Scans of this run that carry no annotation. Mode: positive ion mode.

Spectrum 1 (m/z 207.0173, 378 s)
81.0701: 28
95.0855: 25
115.9641: 999
116.9718: 44
133.9746: 435
156.9907: 57
165.9909: 92
184.0015: 198

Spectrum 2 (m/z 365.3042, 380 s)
67.0546: 698
69.0702: 332
81.0700: 954
93.0699: 449
95.0855: 999
107.0855: 324
109.1012: 512
121.1011: 620
135.1167: 422
365.3027: 640

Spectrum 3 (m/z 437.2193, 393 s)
157.0159: 329
169.0149: 269
171.0316: 276
181.0518: 270
183.0315: 307
190.9840: 273
199.0267: 356
269.0320: 284
283.0481: 297
437.2213: 999

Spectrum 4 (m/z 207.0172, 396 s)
81.0335: 24
81.0701: 21
95.0857: 22
115.9641: 999
116.9720: 46
133.9746: 446
156.9907: 58
165.9909: 78
184.0016: 209

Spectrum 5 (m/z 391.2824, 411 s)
71.0856: 58
125.0205: 117
125.9499: 59
149.0233: 423
352.9301: 59
360.3832: 61
391.2815: 999

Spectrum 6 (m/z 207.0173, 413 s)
115.9641: 999
116.9716: 46
133.9746: 416
156.9908: 61
165.9910: 91
184.0014: 192

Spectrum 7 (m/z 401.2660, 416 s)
86.9072: 54
91.8709: 96
351.3101: 61
365.3216: 62
383.3300: 101
401.2669: 999

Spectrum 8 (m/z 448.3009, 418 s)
55.0573: 51
66.0545: 57
86.8691: 54
254.7178: 66
268.2225: 62
269.0903: 62
407.3138: 125
430.3698: 86
448.3021: 999

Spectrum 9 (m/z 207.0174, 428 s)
115.9641: 999
116.9717: 44
133.9746: 424
156.9906: 60
165.9910: 91
184.0015: 210

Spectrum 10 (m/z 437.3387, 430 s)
63.8939: 37
70.8878: 42
154.1229: 431
155.1260: 96
156.0269: 43
220.0070: 48
351.1489: 50
437.3387: 999

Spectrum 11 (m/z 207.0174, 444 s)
115.9640: 999
116.9719: 55
133.9745: 483
148.0870: 28
156.9907: 69
165.1132: 29
165.9910: 106
184.0016: 200

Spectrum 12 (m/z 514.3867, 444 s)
86.9493: 73
154.1227: 999
279.2686: 339
514.3855: 788

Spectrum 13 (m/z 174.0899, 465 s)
56.9280: 32
92.0370: 175
106.0531: 47
133.0635: 491
134.0717: 49
174.0901: 999

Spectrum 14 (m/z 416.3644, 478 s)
122.0727: 26
150.0674: 308
151.0753: 999
152.0831: 120
164.0832: 53
177.0909: 44
191.1063: 330
205.1232: 29
373.3119: 26
416.3648: 997

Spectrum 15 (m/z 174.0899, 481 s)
65.0263: 42
92.0369: 198
106.0525: 50
107.9040: 45
129.1370: 47
133.0635: 338
147.0791: 53
153.9969: 41
174.0900: 999

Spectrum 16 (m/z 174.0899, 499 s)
92.0367: 214
106.0526: 83
133.0636: 398
147.0784: 49
163.1257: 45
174.0899: 999

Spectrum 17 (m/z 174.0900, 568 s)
62.0194: 51
62.0632: 59
92.0366: 264
133.0638: 314
174.0902: 999

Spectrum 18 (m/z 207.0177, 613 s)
115.9641: 999
116.9718: 45
124.0869: 32
133.9746: 427
148.0869: 25
156.9908: 57
165.1136: 35
165.9910: 86
184.0016: 189

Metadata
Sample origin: Homo sapiens
MS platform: Q Exactive
Time: 14 days after diet start
Material: feces
Clinical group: rheumatoid arthritis
Treatment: Rox diet
Title: Pilot Data - Human Rheumatoid arthritis
Keywords: blood serum, blood plasma, fecal, human, metabolomics
